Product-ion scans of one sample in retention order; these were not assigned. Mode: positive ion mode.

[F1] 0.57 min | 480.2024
- strong (over 25%): 120.0817 166.0873
- medium (5 to 25%): 121.0809 131.0495 149.0584 167.0910
- weak (up to 5%): 116.0723 136.0752 173.1324 227.1047 240.0984 272.0654 337.1006

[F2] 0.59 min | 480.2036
- strong (over 25%): 120.0817 166.0879
- medium (5 to 25%): 121.0846 149.0571 167.0907 209.0982 337.1006

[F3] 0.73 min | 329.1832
- strong (over 25%): 149.0606
- medium (5 to 25%): 86.0981 105.0352 116.0700 129.1027 173.0928
- weak (up to 5%): 106.0375 150.0649 168.1071 187.1090 264.1212 310.1320

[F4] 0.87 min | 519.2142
- strong (over 25%): 188.0710 205.0985
- medium (5 to 25%): 146.0606 189.0750
- weak (up to 5%): 144.0800 159.0868 173.0955 206.1053 337.1008

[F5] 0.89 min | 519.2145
- strong (over 25%): 188.0716
- medium (5 to 25%): 146.0589 159.0928 189.0749 205.0982
- weak (up to 5%): 206.1017 337.1037

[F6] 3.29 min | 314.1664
- strong (over 25%): 105.0348 149.0606
- medium (5 to 25%): 147.1283 149.0131 150.0649 308.0702
- weak (up to 5%): 110.0698 120.0808 131.0017 136.0784 147.0459 165.0666 173.1095 201.0565 295.0947 307.0900

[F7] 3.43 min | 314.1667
- strong (over 25%): 105.0345 149.0606
- medium (5 to 25%): 98.0638 110.0722 131.1301 143.1183 150.0679 157.1101 201.0563 265.0851 283.1074 292.0751 293.0811 307.0960 308.0715
- weak (up to 5%): 86.0978 131.0021 147.1225 149.0172 211.0868 285.1694 309.0742

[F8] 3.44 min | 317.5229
- strong (over 25%): 105.0344 110.0727 149.0607
- medium (5 to 25%): 86.0984 141.1021 143.1183 147.0437 150.0636 187.1084 211.1190 228.1441 242.1257 254.1618 255.1278 257.1732 268.1486 285.1655
- weak (up to 5%): 110.0238 127.1004 169.1000 273.1363 282.1900

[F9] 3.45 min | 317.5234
- strong (over 25%): 105.0343 110.0720 149.0601
- medium (5 to 25%): 86.0975 141.1027 143.1180 147.0424 150.0640 152.0812 166.0872 169.1078 211.1199 228.1487 254.1615 257.1710 282.1957 285.1688
- weak (up to 5%): 111.0744 144.0804 149.0177 188.0691 212.1210

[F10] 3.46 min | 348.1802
- strong (over 25%): 131.1275 157.1086 204.0997 247.0762 263.0717 265.0852 275.1685 291.0661 348.1790
- medium (5 to 25%): 98.0603 171.0455 219.0822 235.0769 237.0924 257.1581 258.1474 264.0745 266.0924 276.1595 292.0706 301.1497 318.6537

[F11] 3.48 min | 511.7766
- strong (over 25%): 153.1035 201.1066 229.1021 300.1380
- medium (5 to 25%): 70.0673 113.0722 141.1011 154.1059 169.0984 183.1485 195.0871 202.1083 211.1445 212.1383 230.1046 237.1343 254.1616 324.1669 381.1861 399.1988 416.2257 496.2511

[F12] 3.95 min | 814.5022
- strong (over 25%): 260.1605 357.2148 428.2867 438.2705 456.2821 555.3513 814.5096
- medium (5 to 25%): 147.0775 240.1346 258.1459 300.1898 325.1866 329.2182 339.2035 343.1961 358.2203 457.2813 527.3574 537.3457 556.3542 569.3604 668.4363

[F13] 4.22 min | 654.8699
- strong (over 25%): 337.1049 338.1093
- medium (5 to 25%): 86.0976 159.1157 187.1101 300.1930 301.2026 335.1805 339.1134 363.1836 399.2612
- weak (up to 5%): 116.0723 435.2001

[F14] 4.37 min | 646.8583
- strong (over 25%): 333.0634 334.0667 337.1053
- medium (5 to 25%): 335.0607 338.1087

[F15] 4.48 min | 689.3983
- strong (over 25%): 228.1349
- medium (5 to 25%): 117.1035 147.0779 200.1408 211.1074 214.1574 229.1391 245.1289 260.1606 298.1778 341.2216 344.1955 411.2600 453.2629 481.2577 557.3274
- weak (up to 5%): 72.0829 185.0934 194.0782 235.1202 412.2006 482.2632

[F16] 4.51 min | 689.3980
- strong (over 25%): 228.1351
- medium (5 to 25%): 110.0718 117.1033 147.0778 185.0908 194.0803 211.1064 214.1567 229.1379 245.1281 260.1620 298.1778 341.2208 344.1994 412.1962 453.2649 481.2556 557.3325
- weak (up to 5%): 200.1401 235.1203 576.3386 594.3461

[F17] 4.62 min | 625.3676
- strong (over 25%): 622.0288 623.0314
- medium (5 to 25%): 540.0062
- weak (up to 5%): 393.9733 413.9806 455.9872 475.9948 477.9909 541.0067 558.0182

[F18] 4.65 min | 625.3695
- strong (over 25%): 622.0292 623.0317
- medium (5 to 25%): 540.0062
- weak (up to 5%): 228.1347 455.9869 475.9924 477.9908 541.0088 558.0159

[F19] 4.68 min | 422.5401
- strong (over 25%): 131.0018 149.0133
- medium (5 to 25%): 112.9928 167.0254

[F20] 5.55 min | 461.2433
- strong (over 25%): 369.1942 387.2075
- medium (5 to 25%): 229.0764 247.0824 333.1726 351.1887 388.2114
- weak (up to 5%): 370.1993

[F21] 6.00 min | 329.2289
- strong (over 25%): 149.0604 329.2300
- medium (5 to 25%): 98.9848 105.0350 131.0016 149.0173 150.0627 167.0242

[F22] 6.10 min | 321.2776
- strong (over 25%): 209.1514
- medium (5 to 25%): 139.0725 210.1547 321.2786
- weak (up to 5%): 131.0078 149.0123 246.9793

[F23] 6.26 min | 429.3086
- strong (over 25%): 429.3107
- medium (5 to 25%): 133.0640 207.1091 208.1154 236.1495 249.1535 317.1850
- weak (up to 5%): 318.1947

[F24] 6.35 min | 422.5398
- strong (over 25%): 131.0029 149.0121 167.0222 415.9756

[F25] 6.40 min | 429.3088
- strong (over 25%): 429.3098
- medium (5 to 25%): 130.9975 265.1505

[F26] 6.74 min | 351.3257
- strong (over 25%): 127.0741
- medium (5 to 25%): 128.0782 149.0114 167.0231 239.1990 351.3265
- weak (up to 5%): 240.1986

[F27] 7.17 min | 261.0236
- strong (over 25%): 131.0020 149.0127 167.0236
- medium (5 to 25%): 112.9941 118.9997 166.9778 184.9889
- weak (up to 5%): 98.9753

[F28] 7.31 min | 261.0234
- strong (over 25%): 131.0025 149.0123 167.0219
- medium (5 to 25%): 98.9751 112.9915 166.9818 184.9916 202.9996
- weak (up to 5%): 134.9975

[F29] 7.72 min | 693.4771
- strong (over 25%): 693.4752
- weak (up to 5%): 365.1400

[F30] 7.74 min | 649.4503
- strong (over 25%): 337.1046 649.4487
- medium (5 to 25%): 338.1089
- weak (up to 5%): 337.0260

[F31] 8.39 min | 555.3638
- strong (over 25%): 555.3600
- weak (up to 5%): 552.3471

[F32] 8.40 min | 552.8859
- strong (over 25%): 89.0620 158.0921 407.0549

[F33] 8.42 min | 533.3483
- strong (over 25%): 533.3509
- medium (5 to 25%): 166.0902 177.1104 530.3436 530.8497

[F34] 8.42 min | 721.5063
- strong (over 25%): 721.5075
- weak (up to 5%): 133.0817

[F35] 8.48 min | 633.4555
- strong (over 25%): 633.4570
- weak (up to 5%): 353.2739

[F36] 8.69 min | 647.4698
- strong (over 25%): 337.1058 647.4717
- medium (5 to 25%): 338.1102
- weak (up to 5%): 553.2396

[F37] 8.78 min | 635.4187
- strong (over 25%): 635.4169
- medium (5 to 25%): 337.0258 393.0889 525.1805 581.2423 582.2487
- weak (up to 5%): 133.0866 177.1051 337.1081

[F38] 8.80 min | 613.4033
- strong (over 25%): 613.4032
- weak (up to 5%): 133.0851 161.1228 166.0880 333.1930 337.1006 610.3867

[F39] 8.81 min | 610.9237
- strong (over 25%): 89.0578 333.1898 337.0998

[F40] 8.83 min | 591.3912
- strong (over 25%): 591.3906
- weak (up to 5%): 333.1889

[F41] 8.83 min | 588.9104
- strong (over 25%): 89.0592 133.0896 333.1875 587.3994

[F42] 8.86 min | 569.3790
- strong (over 25%): 569.3779
- medium (5 to 25%): 289.1657 333.1884
- weak (up to 5%): 133.0874 377.2169

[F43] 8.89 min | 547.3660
- strong (over 25%): 547.3648
- weak (up to 5%): 89.0620 144.0753 166.0897 337.1093 377.2164

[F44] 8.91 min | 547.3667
- strong (over 25%): 547.3657
- medium (5 to 25%): 333.1887 377.2101 419.2261
- weak (up to 5%): 133.0846 289.1627 545.4059

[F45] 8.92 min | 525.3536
- strong (over 25%): 525.3502
- medium (5 to 25%): 289.1635 333.1949 377.2161 522.5991
- weak (up to 5%): 133.0831 523.5925

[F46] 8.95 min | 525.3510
- strong (over 25%): 525.3522
- medium (5 to 25%): 377.2139 522.5959 523.6016
- weak (up to 5%): 133.0852 333.1816 365.1066

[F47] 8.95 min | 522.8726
- strong (over 25%): 333.1864 337.1021

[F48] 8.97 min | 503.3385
- strong (over 25%): 503.3370
- medium (5 to 25%): 133.0898 333.1938 377.2161
- weak (up to 5%): 289.1648

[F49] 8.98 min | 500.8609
- strong (over 25%): 89.0600 133.0867 333.1880 377.2100 419.2244 497.3182

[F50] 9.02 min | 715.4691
- strong (over 25%): 715.4714
- medium (5 to 25%): 289.1630
- weak (up to 5%): 133.0865 333.1891 337.1051 365.1380 577.5082

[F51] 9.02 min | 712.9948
- strong (over 25%): 133.0886 177.1137 333.1910

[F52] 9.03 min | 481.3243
- strong (over 25%): 228.2315 256.2663 481.3250
- medium (5 to 25%): 257.2706 284.2990

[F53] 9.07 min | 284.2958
- strong (over 25%): 284.2948
- medium (5 to 25%): 88.0766 102.0937 116.1070

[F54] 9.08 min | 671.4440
- strong (over 25%): 671.4456
- medium (5 to 25%): 333.1914
- weak (up to 5%): 89.0598 133.0876 177.1081 289.1600 377.2109

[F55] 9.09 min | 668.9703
- strong (over 25%): 89.0596 133.0873 145.0479 177.1146 289.1646 377.2165 622.0269

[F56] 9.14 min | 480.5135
- strong (over 25%): 480.5156
- weak (up to 5%): 228.2301 256.2628 257.2634

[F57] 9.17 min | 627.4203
- strong (over 25%): 624.0339 627.4183
- medium (5 to 25%): 625.0313
- weak (up to 5%): 177.1133 365.1023

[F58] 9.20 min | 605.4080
- strong (over 25%): 605.4069
- weak (up to 5%): 133.0869 333.1866 337.1046

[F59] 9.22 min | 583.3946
- strong (over 25%): 583.3916
- weak (up to 5%): 144.0790 333.1842 419.2262

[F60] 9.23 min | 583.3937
- strong (over 25%): 583.3954
- medium (5 to 25%): 133.0869
- weak (up to 5%): 89.0617 289.1653

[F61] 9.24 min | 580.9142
- strong (over 25%): 177.1131 333.1859

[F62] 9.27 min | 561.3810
- strong (over 25%): 561.3806
- weak (up to 5%): 133.0848 177.1126 289.1680

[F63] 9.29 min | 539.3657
- strong (over 25%): 539.3660
- medium (5 to 25%): 133.0864 537.6077
- weak (up to 5%): 289.1698

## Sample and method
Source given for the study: food fermentation metagenome
Mass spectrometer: maXis
Preparation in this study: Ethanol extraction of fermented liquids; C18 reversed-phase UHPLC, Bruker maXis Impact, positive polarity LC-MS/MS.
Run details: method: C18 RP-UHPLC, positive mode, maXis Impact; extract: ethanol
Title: GFOP - Food - Plate3 fermentedLQ
MassIVE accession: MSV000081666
